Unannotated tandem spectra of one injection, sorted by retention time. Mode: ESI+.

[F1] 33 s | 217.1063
Top, > 70 % at m/z 217.102.
Mid, 10–30 % at m/z 105.035.
Low, ≤ 10 % at m/z 77.040; 113.982; 148.006; 158.110; 172.140; 173.090; 176.935; 181.119; 186.073; 191.018; 192.956; 195.048; 197.009; 198.016; 204.056; 207.936; 213.060; 215.020.

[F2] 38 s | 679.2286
Top, > 70 % at m/z 365.135.
High, 30–70 % at m/z 337.104.
Mid, 10–30 % at m/z 366.141.
Low, ≤ 10 % at m/z 92.093; 229.068; 243.090; 317.120; 338.103; 363.180; 367.139; 368.155; 383.147; 398.972; 426.948; 478.419; 525.308; 550.701.

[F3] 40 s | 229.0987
Top, > 70 % at m/z 149.061.
Mid, 10–30 % at m/z 77.042; 105.032; 150.061; 203.080; 204.966; 211.098; 212.101.
Low, ≤ 10 % at m/z 87.071; 100.048; 133.959; 153.091; 154.944; 166.055; 172.073; 181.130; 186.949; 191.140; 192.088; 195.044; 205.034; 216.148.

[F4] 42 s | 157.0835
Top, > 70 % at m/z 157.083.
Mid, 10–30 % at m/z 125.003.
Low, ≤ 10 % at m/z 97.033; 97.067; 105.958; 111.045; 115.966; 116.976; 128.103; 130.007; 133.032; 133.966; 134.023; 137.021; 139.056; 143.977; 146.945; 147.051.

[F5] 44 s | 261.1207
Top, > 70 % at m/z 185.047; 214.080; 219.046.
High, 30–70 % at m/z 81.068; 83.016; 151.031; 157.964; 210.168; 214.949; 216.028; 221.031; 223.040; 233.058; 251.043.

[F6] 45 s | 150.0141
Top, > 70 % at m/z 105.034.
Mid, 10–30 % at m/z 106.036; 150.017.
Low, ≤ 10 % at m/z 104.008; 105.069; 117.041; 121.046; 122.007; 123.078; 126.042; 127.000; 131.049; 132.003; 132.044; 133.063.

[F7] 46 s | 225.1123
Top, > 70 % at m/z 105.035.
High, 30–70 % at m/z 81.065; 83.049; 124.036; 125.036; 136.980; 141.964; 145.051; 172.951; 175.019; 179.073; 184.968; 185.154; 186.091; 187.090; 203.078; 206.083; 207.077.
Mid, 10–30 % at m/z 131.973; 142.957; 182.950; 217.204.

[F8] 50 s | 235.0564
Top, > 70 % at m/z 155.072; 172.039; 235.059.
High, 30–70 % at m/z 143.100; 154.123; 167.957; 174.881; 175.073; 188.995; 201.930; 215.020; 217.101; 218.027; 220.034; 222.105; 228.958; 233.073.

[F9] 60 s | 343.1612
Top, > 70 % at m/z 163.076.
Mid, 10–30 % at m/z 105.033; 183.103.
Low, ≤ 10 % at m/z 77.037; 118.898; 140.959; 163.045; 164.082; 179.005; 179.945; 181.092; 184.049; 184.102; 217.069; 236.967; 244.996; 265.004; 283.022; 341.083.

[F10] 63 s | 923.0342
Top, > 70 % at m/z 789.989.
High, 30–70 % at m/z 247.935; 677.976.
Mid, 10–30 % at m/z 321.929; 451.964; 453.949; 545.957; 565.963; 657.970; 675.973; 791.003.
Low, ≤ 10 % at m/z 175.990; 227.932; 245.936; 246.921; 250.908; 256.964; 319.932; 339.937; 341.932; 563.970; 678.982.

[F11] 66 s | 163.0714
Top, > 70 % at m/z 105.034.
Mid, 10–30 % at m/z 88.034; 113.963; 118.970; 131.049; 139.052.
Low, ≤ 10 % at m/z 95.048; 106.038; 109.073; 127.977; 135.944.

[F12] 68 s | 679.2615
Top, > 70 % at m/z 365.138.
High, 30–70 % at m/z 337.104.
Mid, 10–30 % at m/z 338.110; 366.138.
Low, ≤ 10 % at m/z 149.056; 178.997; 243.095; 363.377; 365.071; 389.655; 397.993; 469.010; 488.785; 527.526; 627.271.

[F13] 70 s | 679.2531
Top, > 70 % at m/z 365.136.
High, 30–70 % at m/z 337.104; 366.141.
Mid, 10–30 % at m/z 338.110.
Low, ≤ 10 % at m/z 277.110; 288.048; 334.171; 337.042; 365.069; 407.068; 411.406; 471.573; 525.008; 530.498; 544.993; 572.519; 594.804; 621.822.

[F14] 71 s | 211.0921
Top, > 70 % at m/z 149.057.
High, 30–70 % at m/z 105.033.
Low, ≤ 10 % at m/z 77.034; 95.050; 96.051; 106.037; 150.063; 152.958; 155.005; 158.966; 162.009; 186.964; 188.093; 191.054; 196.000; 196.129; 203.050; 204.977; 204.996; 209.086.

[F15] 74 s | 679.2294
Top, > 70 % at m/z 365.135.
High, 30–70 % at m/z 337.106.
Mid, 10–30 % at m/z 338.107; 366.140.
Low, ≤ 10 % at m/z 200.103; 214.059; 272.033; 282.979; 335.922; 365.053; 367.142; 371.089; 428.892; 486.336; 510.968; 529.740; 558.598; 563.129; 570.420; 572.643; 587.178; 637.544.

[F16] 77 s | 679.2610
Top, > 70 % at m/z 365.135.
High, 30–70 % at m/z 337.104.
Mid, 10–30 % at m/z 338.106; 366.139.
Low, ≤ 10 % at m/z 224.987; 360.991; 366.066; 367.139; 380.904; 391.045; 391.074; 427.078; 519.067; 534.933; 541.510.

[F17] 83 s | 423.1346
Top, > 70 % at m/z 291.087.
High, 30–70 % at m/z 139.038.
Mid, 10–30 % at m/z 123.043; 292.089.
Low, ≤ 10 % at m/z 137.061; 140.041; 147.043; 161.058; 164.078; 197.011; 207.067; 273.068; 274.074; 276.085; 293.083; 315.086; 319.986; 323.155; 330.959; 340.022; 411.946; 421.119.

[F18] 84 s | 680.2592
Top, > 70 % at m/z 365.137.
High, 30–70 % at m/z 337.104.
Mid, 10–30 % at m/z 338.103; 366.138.
Low, ≤ 10 % at m/z 163.107; 259.899; 336.746; 337.018; 338.068; 365.235; 367.142; 367.676; 415.032; 464.338; 465.897; 494.054; 541.885; 552.513; 576.018; 579.598; 612.323; 638.057.

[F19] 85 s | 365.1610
Top, > 70 % at m/z 105.035.
High, 30–70 % at m/z 109.066; 129.044; 145.063; 174.959; 203.071; 272.064; 275.161; 284.005; 292.962; 311.203; 328.029; 337.207; 342.916; 345.103; 363.103; 363.250.

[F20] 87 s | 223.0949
Top, > 70 % at m/z 97.031; 105.037; 131.007; 178.829; 183.980; 191.016; 220.012.
High, 30–70 % at m/z 85.028; 105.025; 117.000; 130.077; 132.978; 136.967; 138.973; 142.999; 143.055; 152.061; 171.050; 179.003; 181.040; 187.023; 197.044.

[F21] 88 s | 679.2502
Top, > 70 % at m/z 365.137.
High, 30–70 % at m/z 337.108.
Mid, 10–30 % at m/z 366.140.
Low, ≤ 10 % at m/z 296.791; 337.043; 338.111; 339.109; 365.006; 410.897; 423.119; 467.173; 539.977; 579.040.

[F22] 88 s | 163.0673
Top, > 70 % at m/z 105.034.
Mid, 10–30 % at m/z 80.948; 117.978; 127.972; 142.998.

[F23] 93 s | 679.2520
Top, > 70 % at m/z 365.135.
High, 30–70 % at m/z 337.103.
Mid, 10–30 % at m/z 366.141.
Low, ≤ 10 % at m/z 164.076; 179.004; 239.007; 254.080; 310.957; 326.035; 338.102; 365.081; 367.148; 398.431; 399.071; 611.605.

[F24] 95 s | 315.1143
Top, > 70 % at m/z 149.060.
Mid, 10–30 % at m/z 105.033; 150.062.

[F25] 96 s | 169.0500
Top, > 70 % at m/z 169.047.
High, 30–70 % at m/z 141.053.
Mid, 10–30 % at m/z 88.953; 109.027; 141.951; 151.098.
Low, ≤ 10 % at m/z 105.044; 105.067; 126.992; 129.975; 131.001; 142.058; 147.050; 151.074; 153.087; 160.058; 162.980; 166.058.

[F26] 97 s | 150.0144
Top, > 70 % at m/z 105.033.
High, 30–70 % at m/z 150.015.
Mid, 10–30 % at m/z 106.036; 128.020; 131.077.
Low, ≤ 10 % at m/z 95.048; 132.001; 146.032.

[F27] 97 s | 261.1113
Top, > 70 % at m/z 261.110.
Mid, 10–30 % at m/z 139.035.
Low, ≤ 10 % at m/z 122.075; 143.996; 165.043; 185.062; 188.960; 194.998; 197.020; 200.929; 218.085; 242.176; 243.072.

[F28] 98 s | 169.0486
Top, > 70 % at m/z 169.047.
Mid, 10–30 % at m/z 126.030; 141.053.
Low, ≤ 10 % at m/z 83.087; 123.041; 125.100; 131.974; 146.000; 146.983; 154.080.

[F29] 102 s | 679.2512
Top, > 70 % at m/z 365.136.
High, 30–70 % at m/z 337.106.
Mid, 10–30 % at m/z 366.138.
Low, ≤ 10 % at m/z 323.910; 328.997; 337.051; 338.108; 365.076; 366.071; 485.080.

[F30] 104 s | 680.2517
Top, > 70 % at m/z 365.136.
High, 30–70 % at m/z 337.105.
Mid, 10–30 % at m/z 366.141.
Low, ≤ 10 % at m/z 159.178; 230.046; 262.120; 326.979; 329.185; 337.026; 338.110; 339.110; 342.008; 367.143; 391.977; 407.070; 450.105; 456.383; 467.182; 483.183; 483.665; 545.474; 652.106.

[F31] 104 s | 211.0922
Top, > 70 % at m/z 105.035; 149.060.
Mid, 10–30 % at m/z 150.065.
Low, ≤ 10 % at m/z 82.075; 107.068; 120.051; 125.987; 139.021; 147.078; 162.009; 165.048; 165.125; 172.079; 181.029; 191.020; 192.137; 193.044; 193.090; 196.991; 206.951; 206.983; 211.093.

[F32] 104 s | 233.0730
Top, > 70 % at m/z 105.032; 209.063; 215.028.
High, 30–70 % at m/z 96.054; 107.087; 123.114; 154.084; 157.031; 212.003; 212.990; 218.068.
Mid, 10–30 % at m/z 137.094; 139.017; 191.034; 191.052; 197.010.

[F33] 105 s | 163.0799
Top, > 70 % at m/z 105.034.
Mid, 10–30 % at m/z 79.950; 105.015; 105.067; 106.010; 106.031; 131.002; 139.964; 148.041.

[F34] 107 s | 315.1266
Top, > 70 % at m/z 149.059.
Mid, 10–30 % at m/z 105.033; 150.063.

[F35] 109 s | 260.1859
Top, > 70 % at m/z 125.095; 143.108.
High, 30–70 % at m/z 93.032; 96.081; 123.075; 141.057; 150.103; 158.039; 167.069; 191.063; 225.108; 236.058; 240.910; 260.189.
Mid, 10–30 % at m/z 163.033; 220.837; 230.922.

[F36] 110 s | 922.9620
Top, > 70 % at m/z 677.977; 789.987.
High, 30–70 % at m/z 247.933; 565.964.
Mid, 10–30 % at m/z 246.919; 321.931; 341.932; 433.947; 451.954; 454.942; 545.956; 566.934; 678.969; 791.002.
Low, ≤ 10 % at m/z 245.936; 319.936; 339.938; 453.948; 543.943; 655.965; 675.976; 677.608.

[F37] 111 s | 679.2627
Top, > 70 % at m/z 337.104; 365.137.
Mid, 10–30 % at m/z 338.108; 366.135.
Low, ≤ 10 % at m/z 178.038; 243.098; 265.001; 304.103; 325.116; 336.944; 339.110; 350.838; 365.088; 365.209; 367.139; 404.826; 413.768; 415.093; 443.096; 453.511; 510.018; 564.094.

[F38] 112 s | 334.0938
Top, > 70 % at m/z 149.059.
Mid, 10–30 % at m/z 150.063; 334.097.
Low, ≤ 10 % at m/z 97.033; 105.032; 115.038; 163.070; 180.004; 189.042; 210.900; 240.014; 285.084; 289.029; 293.897.

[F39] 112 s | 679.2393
Top, > 70 % at m/z 365.133.
High, 30–70 % at m/z 337.104.
Mid, 10–30 % at m/z 338.106; 366.141.
Low, ≤ 10 % at m/z 149.061; 239.022; 243.026; 310.386; 336.995; 339.107; 353.111; 364.171; 364.887; 365.365; 367.140; 367.704; 411.011; 463.392; 485.073; 501.443; 523.121; 637.909.

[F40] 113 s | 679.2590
Top, > 70 % at m/z 365.137.
High, 30–70 % at m/z 337.103.
Mid, 10–30 % at m/z 338.110; 366.138.
Low, ≤ 10 % at m/z 337.059; 339.113; 391.082.

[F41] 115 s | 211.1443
Top, > 70 % at m/z 149.060.
High, 30–70 % at m/z 105.033; 193.130; 211.146.
Mid, 10–30 % at m/z 144.003.
Low, ≤ 10 % at m/z 82.054; 84.050; 89.075; 95.048; 121.099; 124.109; 129.060; 139.074; 145.006; 149.003; 150.062; 151.064; 154.062; 163.126; 195.146; 207.137; 209.069.

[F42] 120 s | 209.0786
Top, > 70 % at m/z 209.076.
Mid, 10–30 % at m/z 105.032; 121.064; 149.059; 163.078.
Low, ≤ 10 % at m/z 122.035; 124.024; 127.118; 133.027; 136.072; 149.039; 150.065; 154.042; 169.122; 172.866; 174.983; 181.081; 185.011.

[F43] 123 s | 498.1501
Top, > 70 % at m/z 185.082.
High, 30–70 % at m/z 498.150.
Mid, 10–30 % at m/z 133.054; 153.054; 186.080; 209.081; 227.095; 403.087.
Low, ≤ 10 % at m/z 97.030; 115.038; 145.045; 170.054; 207.065; 223.041; 260.023; 281.106; 317.082; 337.109; 406.108; 411.134; 416.146; 450.888.

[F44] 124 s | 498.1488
Top, > 70 % at m/z 185.079.
High, 30–70 % at m/z 498.154.
Mid, 10–30 % at m/z 87.044; 153.053; 209.078; 227.095; 281.102; 317.081.
Low, ≤ 10 % at m/z 125.056; 170.053; 185.030; 186.085; 204.063; 219.019; 261.108; 286.061; 299.116; 313.058; 317.117; 406.115; 427.103; 453.130.

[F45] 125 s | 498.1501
Top, > 70 % at m/z 185.080.
High, 30–70 % at m/z 153.053; 498.152.
Mid, 10–30 % at m/z 186.074; 197.079; 227.097; 299.117.
Low, ≤ 10 % at m/z 87.042; 125.058; 143.001; 154.061; 207.066; 209.083; 237.106; 251.139; 252.118; 267.116; 317.083; 317.125; 318.128; 337.107; 436.099.

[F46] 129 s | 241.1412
Top, > 70 % at m/z 241.139.
Mid, 10–30 % at m/z 105.035; 149.095; 176.078; 205.061.
Low, ≤ 10 % at m/z 90.061; 97.103; 135.083; 152.985; 154.086; 164.079; 165.125; 166.054; 173.015; 177.089; 198.015; 206.019; 215.005; 223.138; 230.060; 238.042; 239.128.

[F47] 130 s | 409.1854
Top, > 70 % at m/z 391.197.
Mid, 10–30 % at m/z 86.096; 119.051; 149.060; 152.040; 161.047; 163.028; 215.139; 227.054; 232.026; 233.179; 237.024; 278.124; 282.081; 285.109; 289.092; 358.835; 366.224; 375.067; 378.124; 392.201; 407.137.

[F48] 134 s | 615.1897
Top, > 70 % at m/z 337.104.
Mid, 10–30 % at m/z 301.072; 338.107.
Low, ≤ 10 % at m/z 233.078; 339.107; 409.185; 612.254.

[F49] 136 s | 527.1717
Top, > 70 % at m/z 527.170.
Mid, 10–30 % at m/z 152.075; 185.056; 251.125; 283.155; 338.111; 349.120; 365.138; 367.103; 508.974.
Low, ≤ 10 % at m/z 182.036; 190.021; 197.015; 240.090; 369.983; 370.142; 407.097; 461.967; 474.288; 475.210; 476.895; 525.325.

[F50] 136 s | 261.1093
Top, > 70 % at m/z 261.109.
Mid, 10–30 % at m/z 123.080; 225.109; 243.133.
Low, ≤ 10 % at m/z 145.087; 148.123; 163.978; 176.024; 176.983; 184.110; 189.126; 190.961; 201.143; 219.066; 237.946; 238.920; 243.081; 256.944.

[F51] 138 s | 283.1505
Top, > 70 % at m/z 283.150.
Low, ≤ 10 % at m/z 101.063; 106.034; 124.085; 128.059; 135.079; 141.054; 149.100; 158.081; 193.075; 197.004; 209.090; 215.026; 220.985; 238.036; 243.164; 247.133; 261.075; 265.140; 265.248; 281.127; 281.168.

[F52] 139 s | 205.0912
Top, > 70 % at m/z 205.092.
High, 30–70 % at m/z 183.077.
Mid, 10–30 % at m/z 117.039; 161.062; 162.038; 181.065.
Low, ≤ 10 % at m/z 74.933; 100.989; 105.031; 119.084; 121.062; 127.078; 139.054; 158.007; 165.135; 169.081; 181.041; 186.051; 193.067.

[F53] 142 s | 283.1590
Top, > 70 % at m/z 265.138.
High, 30–70 % at m/z 84.955; 119.073; 149.065; 165.093; 172.124; 172.981; 179.121; 183.033; 196.991; 198.071; 201.986; 203.112; 215.029; 221.038; 229.129; 235.081; 247.134; 261.070; 280.085; 281.139.
Mid, 10–30 % at m/z 202.110.

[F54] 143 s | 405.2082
Top, > 70 % at m/z 405.210.
High, 30–70 % at m/z 347.163.
Mid, 10–30 % at m/z 149.059; 163.073.
Low, ≤ 10 % at m/z 163.033; 164.081; 175.081; 182.054; 201.079; 215.032; 268.038; 268.060; 299.025; 303.058; 305.086; 323.104; 327.115; 334.098; 337.115; 347.383; 357.113; 369.731.

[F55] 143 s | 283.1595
Top, > 70 % at m/z 265.142; 281.139.
High, 30–70 % at m/z 105.025; 266.148.
Mid, 10–30 % at m/z 81.032; 93.073; 133.030; 149.058; 177.125; 182.153; 191.071; 193.087; 195.885; 209.063; 210.088; 213.081; 243.027; 243.960; 250.277; 257.070; 266.065; 270.081.

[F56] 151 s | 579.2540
Top, > 70 % at m/z 337.103.
High, 30–70 % at m/z 265.140; 267.157; 338.108.
Mid, 10–30 % at m/z 207.099; 266.146; 337.058.
Low, ≤ 10 % at m/z 208.102; 249.112; 263.126; 283.006; 318.042; 321.079; 339.110; 339.173; 366.143; 389.137; 421.162; 428.774; 443.401; 515.118; 577.177.

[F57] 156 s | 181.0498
Top, > 70 % at m/z 181.051.
Mid, 10–30 % at m/z 149.070.
Low, ≤ 10 % at m/z 93.075; 99.040; 109.064; 123.012; 123.049; 125.061; 136.925; 136.978; 153.061; 157.977; 161.041; 163.113; 169.043; 171.067.

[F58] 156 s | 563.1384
Top, > 70 % at m/z 337.103; 563.141.
Mid, 10–30 % at m/z 221.044; 249.075; 251.128; 338.112; 365.079; 543.301.
Low, ≤ 10 % at m/z 130.962; 183.114; 202.077; 209.036; 289.035; 321.089; 325.094; 328.062; 388.018; 398.737; 445.100; 451.912; 455.156; 561.254.

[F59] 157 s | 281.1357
Top, > 70 % at m/z 281.135.
Low, ≤ 10 % at m/z 83.082; 111.054; 123.079; 124.958; 137.094; 139.035; 143.111; 151.070; 165.091; 172.087; 181.063; 200.066; 209.072; 209.097; 215.026; 221.083; 247.125; 251.130; 264.122; 267.056; 279.114.

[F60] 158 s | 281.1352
Top, > 70 % at m/z 281.136.
Mid, 10–30 % at m/z 111.070; 203.049; 217.088; 251.140.
Low, ≤ 10 % at m/z 101.059; 124.041; 125.054; 142.061; 151.075; 153.059; 161.141; 165.083; 168.911; 183.092; 189.079; 209.077; 238.143; 243.076; 257.145; 261.054; 279.085.

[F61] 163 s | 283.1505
Top, > 70 % at m/z 283.153.
High, 30–70 % at m/z 123.042.
Mid, 10–30 % at m/z 124.049; 206.042; 207.101; 225.109; 266.139.
Low, ≤ 10 % at m/z 149.127; 156.010; 162.094; 167.056; 181.050; 185.150; 194.137; 219.026; 230.062; 238.106; 247.137; 251.128; 265.137; 276.085; 281.127.

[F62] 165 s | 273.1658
Top, > 70 % at m/z 273.170.
Mid, 10–30 % at m/z 127.076; 152.029; 259.056.
Low, ≤ 10 % at m/z 93.072; 99.007; 139.966; 156.070; 169.085; 180.985; 197.010; 205.121; 225.088; 227.036; 254.107; 255.119; 256.155; 262.043; 263.139.

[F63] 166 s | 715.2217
Top, > 70 % at m/z 337.104.
High, 30–70 % at m/z 175.037; 181.045; 338.105; 349.022; 382.186; 473.172; 509.146; 553.074; 623.067; 668.752.
Mid, 10–30 % at m/z 137.092; 216.949; 223.061; 265.108; 267.151; 301.134; 353.190; 457.145; 474.997; 482.031; 555.139.

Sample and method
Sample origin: Homo sapiens
Acquired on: maXis
Preparation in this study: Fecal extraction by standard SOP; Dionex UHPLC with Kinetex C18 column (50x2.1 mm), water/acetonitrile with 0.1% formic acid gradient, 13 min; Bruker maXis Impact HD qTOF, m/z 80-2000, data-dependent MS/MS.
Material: feces
Project: Danone fermentation study
Tags: fecal, fermentation, fermented foods
Accession: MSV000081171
